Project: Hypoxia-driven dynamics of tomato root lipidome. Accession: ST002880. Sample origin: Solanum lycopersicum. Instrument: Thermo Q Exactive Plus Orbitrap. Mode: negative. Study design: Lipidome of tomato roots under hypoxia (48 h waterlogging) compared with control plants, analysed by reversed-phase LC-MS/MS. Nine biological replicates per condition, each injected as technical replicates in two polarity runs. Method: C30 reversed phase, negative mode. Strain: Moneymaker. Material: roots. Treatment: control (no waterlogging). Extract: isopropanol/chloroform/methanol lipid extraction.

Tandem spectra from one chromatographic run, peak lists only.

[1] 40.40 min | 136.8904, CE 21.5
68.9882 / 6
86.1063 / 6
93.0331 / 58
93.0440 / 8
100.0452 / 5
136.8905 / 999

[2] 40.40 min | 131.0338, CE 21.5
59.0123 / 38
69.0332 / 40
85.0644 / 140
87.0437 / 556
98.9378 / 45
99.9243 / 283
104.0487 / 28
113.0229 / 61
113.9249 / 999
131.0337 / 241

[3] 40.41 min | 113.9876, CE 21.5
60.9179 / 29
68.9942 / 999
69.9976 / 800
70.0282 / 63
77.9231 / 27
97.9298 / 712
113.9877 / 167

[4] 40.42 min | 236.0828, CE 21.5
58.9064 / 103
62.8890 / 124
70.9433 / 560
72.0975 / 130
91.9298 / 166
103.9187 / 430
174.0098 / 236
176.0244 / 445
178.0402 / 999
199.8503 / 197
200.8509 / 217
236.0833 / 243

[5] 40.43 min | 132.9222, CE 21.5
71.0791 / 18
100.9321 / 93
115.9193 / 999
116.9195 / 44
132.9221 / 199

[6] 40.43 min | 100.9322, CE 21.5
83.9289 / 6
100.9320 / 999

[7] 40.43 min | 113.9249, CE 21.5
65.0352 / 6
68.9942 / 69
69.9976 / 81
97.9298 / 116
113.9249 / 999

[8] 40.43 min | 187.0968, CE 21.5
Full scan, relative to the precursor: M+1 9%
98.9380 / 12
99.9244 / 26
113.9249 / 15
115.9195 / 15
125.0600 / 12
125.0959 / 487
126.0325 / 12
126.0992 / 32
142.8969 / 38
143.8975 / 43
158.8922 / 62
159.8931 / 68
169.0863 / 27
187.0968 / 999

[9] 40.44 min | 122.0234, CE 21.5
55.4895 / 51
55.8912 / 48
60.7179 / 46
70.4130 / 45
70.7625 / 303
70.7658 / 100
94.0285 / 320
122.0235 / 999

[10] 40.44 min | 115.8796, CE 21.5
71.0651 / 72
99.9243 / 999

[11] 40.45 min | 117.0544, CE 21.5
71.0810 / 53
99.9243 / 999
100.9246 / 188

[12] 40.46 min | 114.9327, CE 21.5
68.9941 / 40
71.0489 / 15
71.0788 / 50
71.0821 / 10
97.9299 / 91
99.9243 / 970
114.9327 / 999

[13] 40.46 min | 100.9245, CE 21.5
70.9050 / 60
83.9292 / 26
100.9246 / 999

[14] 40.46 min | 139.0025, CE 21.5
111.0073 / 825
139.0029 / 999

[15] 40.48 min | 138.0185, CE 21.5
69.0982 / 45
108.0017 / 52
108.0199 / 58
111.0074 / 84
138.0185 / 999

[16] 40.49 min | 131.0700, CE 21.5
69.0331 / 50
85.0643 / 130
87.0436 / 379
98.9377 / 66
99.9243 / 329
105.8948 / 29
113.9249 / 999
131.0700 / 183

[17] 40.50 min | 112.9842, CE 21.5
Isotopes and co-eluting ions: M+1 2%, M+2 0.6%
68.9942 / 999
69.8972 / 27
112.9842 / 97

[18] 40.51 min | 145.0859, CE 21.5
69.9014 / 30
69.9056 / 70
83.0489 / 10
99.9243 / 50
100.9321 / 848
101.0593 / 18
101.9322 / 88
115.9193 / 999
116.9195 / 93
116.9273 / 38
145.0855 / 11

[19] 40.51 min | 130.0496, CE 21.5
86.0594 / 61
87.0435 / 190
98.9372 / 64
100.9240 / 58
113.9248 / 999

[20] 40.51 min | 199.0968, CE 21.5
50.0269 / 125
96.9245 / 585
97.9298 / 373
99.9245 / 550
108.9245 / 140
110.9417 / 623
136.9406 / 133
152.9146 / 243
154.8940 / 190
155.1063 / 824
155.8922 / 310
156.8936 / 501
183.9330 / 124
199.0970 / 999

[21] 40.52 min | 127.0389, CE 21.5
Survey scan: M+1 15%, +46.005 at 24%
71.0818 / 901
71.0861 / 475
71.0892 / 327
79.0755 / 221
83.0487 / 999
83.9624 / 195
100.0016 / 200
127.0390 / 450

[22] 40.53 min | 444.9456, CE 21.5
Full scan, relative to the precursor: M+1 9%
135.1098 / 999
184.9846 / 831
200.8299 / 915
229.9333 / 827
404.0457 / 978
405.3065 / 952

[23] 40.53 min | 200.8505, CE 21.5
99.9242 / 999
156.8933 / 79

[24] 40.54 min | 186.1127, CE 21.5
76.0185 / 19
125.0958 / 686
139.8865 / 23
142.0943 / 42
142.1220 / 31
142.8968 / 68
158.8919 / 82
169.0853 / 27
186.1126 / 999

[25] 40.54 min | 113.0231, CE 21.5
68.9942 / 999

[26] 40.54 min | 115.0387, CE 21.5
68.9941 / 34
97.9298 / 74
99.9243 / 999

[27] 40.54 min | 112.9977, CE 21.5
68.9942 / 999

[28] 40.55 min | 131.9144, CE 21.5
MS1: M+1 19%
99.9242 / 53
100.9321 / 62
115.9193 / 999

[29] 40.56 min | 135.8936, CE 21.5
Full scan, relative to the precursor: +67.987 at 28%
52.9263 / 32
59.0757 / 30
70.0677 / 358
99.9246 / 43
135.8936 / 999

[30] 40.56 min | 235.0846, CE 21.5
71.0291 / 999
72.0437 / 209
102.9324 / 208
134.8935 / 386
145.0156 / 746
199.8501 / 899
214.0352 / 234

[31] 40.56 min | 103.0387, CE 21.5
57.0331 / 999
59.0121 / 191
99.9242 / 544
100.9249 / 781
100.9310 / 191
103.0388 / 795

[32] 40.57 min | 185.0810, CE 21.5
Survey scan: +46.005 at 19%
99.9243 / 125
106.0903 / 64
123.0804 / 103
125.0956 / 258
125.8428 / 62
138.8896 / 80
140.8984 / 272
141.0909 / 999
156.8935 / 465
185.0814 / 744

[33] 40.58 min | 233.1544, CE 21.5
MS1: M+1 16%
59.0291 / 10
97.0646 / 22
162.8415 / 11
188.9416 / 29
233.1542 / 999

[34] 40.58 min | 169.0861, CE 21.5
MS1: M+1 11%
63.0420 / 32
71.0486 / 77
123.0800 / 47
125.0596 / 59
125.0959 / 999
128.1101 / 29
169.0861 / 396

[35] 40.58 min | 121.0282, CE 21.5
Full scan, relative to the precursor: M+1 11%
49.9997 / 34
94.0280 / 61
121.0281 / 999

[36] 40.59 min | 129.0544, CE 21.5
57.0326 / 104
84.9370 / 271
84.9834 / 171
85.0280 / 605
97.9297 / 124
99.9245 / 999
101.0228 / 225
129.0543 / 234

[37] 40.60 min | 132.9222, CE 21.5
100.9321 / 97
115.9193 / 999
116.9195 / 53
132.9221 / 183

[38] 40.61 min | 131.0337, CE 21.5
85.0644 / 132
87.0437 / 289
98.9378 / 51
99.9243 / 316
113.9249 / 999
131.0336 / 133

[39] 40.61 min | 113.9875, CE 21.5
63.9329 / 49
68.9943 / 717
69.9976 / 503
97.9299 / 999
113.9876 / 112

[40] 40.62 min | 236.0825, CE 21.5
79.0075 / 94
87.9240 / 132
91.9300 / 157
103.9188 / 342
174.0088 / 236
176.0242 / 779
178.0402 / 999
190.9281 / 123
199.8496 / 176
200.8507 / 118
207.2527 / 112
236.0834 / 230

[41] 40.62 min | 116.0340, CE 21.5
99.9243 / 999

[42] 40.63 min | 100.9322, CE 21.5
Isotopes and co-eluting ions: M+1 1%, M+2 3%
83.9291 / 6
100.9321 / 999

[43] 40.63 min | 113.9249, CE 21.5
68.9941 / 97
69.9975 / 83
97.9299 / 122
113.9249 / 999

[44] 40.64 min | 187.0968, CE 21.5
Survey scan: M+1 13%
59.0121 / 10
99.9244 / 12
101.9696 / 9
113.9253 / 12
116.9267 / 15
125.0958 / 505
126.0992 / 32
142.8972 / 36
143.1064 / 13
143.8977 / 31
158.8918 / 49
159.8930 / 58
169.0859 / 32
187.0968 / 999

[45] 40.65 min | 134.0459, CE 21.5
71.0791 / 33
71.0842 / 38
71.0876 / 35
71.0908 / 15
82.0638 / 14
101.9324 / 63
107.0350 / 16
116.9195 / 999
117.9174 / 173
134.0460 / 230

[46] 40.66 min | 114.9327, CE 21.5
59.0122 / 12
63.0248 / 9
68.9942 / 39
83.9294 / 10
95.0156 / 10
97.9299 / 118
99.9243 / 882
114.9327 / 999

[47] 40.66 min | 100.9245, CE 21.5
99.9243 / 315
100.8992 / 6
100.9247 / 227
100.9322 / 999
100.9677 / 5
101.0231 / 6

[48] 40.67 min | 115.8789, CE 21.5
70.9713 / 47
99.9243 / 999
115.8801 / 56

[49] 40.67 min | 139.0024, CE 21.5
111.0076 / 794
139.0027 / 999

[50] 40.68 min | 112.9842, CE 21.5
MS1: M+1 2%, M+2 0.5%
68.9942 / 999
69.8972 / 25
112.9842 / 101

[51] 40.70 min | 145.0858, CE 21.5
62.0528 / 10
83.0486 / 22
99.9243 / 53
100.9322 / 820
101.0590 / 25
101.9322 / 98
115.9193 / 999
116.9195 / 96
116.9271 / 40
145.0864 / 13

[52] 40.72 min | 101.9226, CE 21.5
99.9243 / 999
101.9227 / 663

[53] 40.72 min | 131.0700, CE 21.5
56.0651 / 28
69.9053 / 285
85.0644 / 86
87.0436 / 281
98.9375 / 66
99.9243 / 295
113.9248 / 999
131.0701 / 194

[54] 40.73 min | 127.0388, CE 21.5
52.9766 / 301
56.0413 / 235
83.0488 / 999
127.0387 / 704

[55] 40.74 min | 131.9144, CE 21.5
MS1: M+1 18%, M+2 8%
99.9242 / 49
100.9322 / 67
115.9193 / 999

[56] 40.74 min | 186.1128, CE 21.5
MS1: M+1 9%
51.9210 / 24
71.0215 / 25
74.0043 / 25
125.0959 / 627
127.8879 / 24
142.0939 / 34
142.8968 / 46
158.8920 / 67
186.1126 / 999

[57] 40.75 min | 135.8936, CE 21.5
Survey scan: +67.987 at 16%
60.9593 / 41
99.9243 / 96
109.8447 / 35
135.8935 / 999

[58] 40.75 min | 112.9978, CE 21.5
68.9942 / 999

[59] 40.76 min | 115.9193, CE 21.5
70.2772 / 16
99.9243 / 111
115.9193 / 999

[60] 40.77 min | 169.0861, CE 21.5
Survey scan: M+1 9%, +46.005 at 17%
59.9578 / 27
71.0486 / 82
97.0643 / 59
102.8533 / 26
123.0800 / 34
125.0594 / 102
125.0959 / 999
126.0998 / 32
134.8935 / 53
169.0860 / 381

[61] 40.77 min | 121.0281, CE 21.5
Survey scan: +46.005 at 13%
94.0283 / 86
100.9248 / 32
121.0281 / 999

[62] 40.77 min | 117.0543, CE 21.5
71.0842 / 46
99.9243 / 999
100.9244 / 179

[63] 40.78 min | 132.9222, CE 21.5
100.9322 / 86
115.9194 / 999
116.9195 / 36
132.9222 / 181

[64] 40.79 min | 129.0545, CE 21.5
84.9375 / 286
84.9837 / 268
85.0281 / 999
99.9246 / 988
100.9243 / 208
101.0229 / 387
129.0546 / 391

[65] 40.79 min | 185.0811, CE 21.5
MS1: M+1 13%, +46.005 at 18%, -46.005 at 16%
70.9402 / 228
81.0425 / 48
99.9244 / 100
116.9267 / 65
123.0804 / 91
125.0959 / 186
140.8984 / 260
141.0909 / 999
156.8939 / 366
185.0813 / 627

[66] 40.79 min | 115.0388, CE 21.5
68.9941 / 28
71.0293 / 29
97.9301 / 69
99.9243 / 999

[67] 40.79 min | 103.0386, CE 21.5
52.9972 / 140
57.0331 / 887
99.9246 / 399
100.9244 / 999
103.0385 / 882

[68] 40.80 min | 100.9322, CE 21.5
99.9243 / 264
100.9014 / 5
100.9246 / 176
100.9320 / 999

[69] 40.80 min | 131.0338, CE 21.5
69.0328 / 26
83.9630 / 32
85.0643 / 102
87.0438 / 222
98.9376 / 45
99.9246 / 178
113.0236 / 43
113.9249 / 999
131.0337 / 132

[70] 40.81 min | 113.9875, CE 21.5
68.9942 / 776
69.9976 / 710
71.0234 / 45
89.0980 / 52
97.9298 / 999
113.9875 / 139

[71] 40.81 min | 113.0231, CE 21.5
68.9942 / 999

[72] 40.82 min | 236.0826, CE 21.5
91.9299 / 186
91.9664 / 158
103.9187 / 477
174.0086 / 243
176.0246 / 764
178.0398 / 999
178.1234 / 134
179.0911 / 130
189.1660 / 117
190.9275 / 142
199.8502 / 231
236.0830 / 224

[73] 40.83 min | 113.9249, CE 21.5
61.0541 / 6
68.9942 / 93
69.9976 / 79
97.9298 / 113
113.9249 / 999

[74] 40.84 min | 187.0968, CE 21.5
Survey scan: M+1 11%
70.9372 / 60
99.9244 / 27
113.9251 / 21
115.9194 / 18
125.0959 / 519
126.0992 / 27
142.8972 / 33
143.0702 / 19
143.1066 / 24
143.8977 / 41
158.8918 / 61
159.8926 / 77
169.0862 / 20
187.0968 / 999

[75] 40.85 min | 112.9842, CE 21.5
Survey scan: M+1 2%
68.9942 / 999
70.4988 / 17
112.9842 / 89

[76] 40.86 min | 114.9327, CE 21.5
59.0122 / 14
68.9941 / 52
69.0133 / 9
71.0488 / 9
97.9298 / 92
99.9243 / 887
114.9327 / 999

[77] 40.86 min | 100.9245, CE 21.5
83.9293 / 26
100.9246 / 999

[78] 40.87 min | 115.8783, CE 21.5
70.0684 / 156
99.9243 / 999
115.8814 / 59

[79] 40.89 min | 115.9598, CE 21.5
70.7053 / 103
99.9243 / 999

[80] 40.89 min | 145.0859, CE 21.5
83.0488 / 17
90.9574 / 10
99.9244 / 51
100.9321 / 818
101.0591 / 25
101.9323 / 100
115.9193 / 999
116.9193 / 109
116.9273 / 41
145.0858 / 11

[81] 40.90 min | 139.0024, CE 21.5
111.0074 / 627
114.0042 / 200
139.0027 / 999

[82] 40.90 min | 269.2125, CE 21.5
269.1432 / 66
269.1786 / 144
269.2123 / 999
269.2449 / 112

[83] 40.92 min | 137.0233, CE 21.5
56.9776 / 152
93.0331 / 999
137.0235 / 896

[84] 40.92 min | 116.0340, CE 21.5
69.9036 / 158
99.9243 / 999
100.9245 / 60

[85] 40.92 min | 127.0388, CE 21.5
83.0486 / 999
108.1438 / 288
127.0383 / 500

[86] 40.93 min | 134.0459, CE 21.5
71.0767 / 12
71.0820 / 52
71.0862 / 31
71.0895 / 21
75.0473 / 12
99.9246 / 20
101.9324 / 50
107.0346 / 25
116.9195 / 999
117.9174 / 176
134.0460 / 215

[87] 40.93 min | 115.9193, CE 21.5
99.9243 / 121
100.9246 / 5
115.9193 / 999

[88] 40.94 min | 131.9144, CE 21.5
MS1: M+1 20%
70.0610 / 42
99.9243 / 56
100.9321 / 56
115.9193 / 999

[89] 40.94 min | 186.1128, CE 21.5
57.9925 / 25
58.9443 / 27
97.9142 / 25
125.0958 / 999
142.0939 / 25
142.8966 / 68
143.0704 / 26
158.0811 / 24
158.8920 / 122
169.0856 / 51
186.1126 / 853

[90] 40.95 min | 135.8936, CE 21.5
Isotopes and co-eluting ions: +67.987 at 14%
53.1690 / 31
54.2566 / 31
55.8800 / 33
68.3021 / 31
69.5960 / 466
75.2246 / 28
99.9242 / 57
135.8935 / 999

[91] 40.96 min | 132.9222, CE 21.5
100.9322 / 86
115.9194 / 999
116.9195 / 41
132.9221 / 184
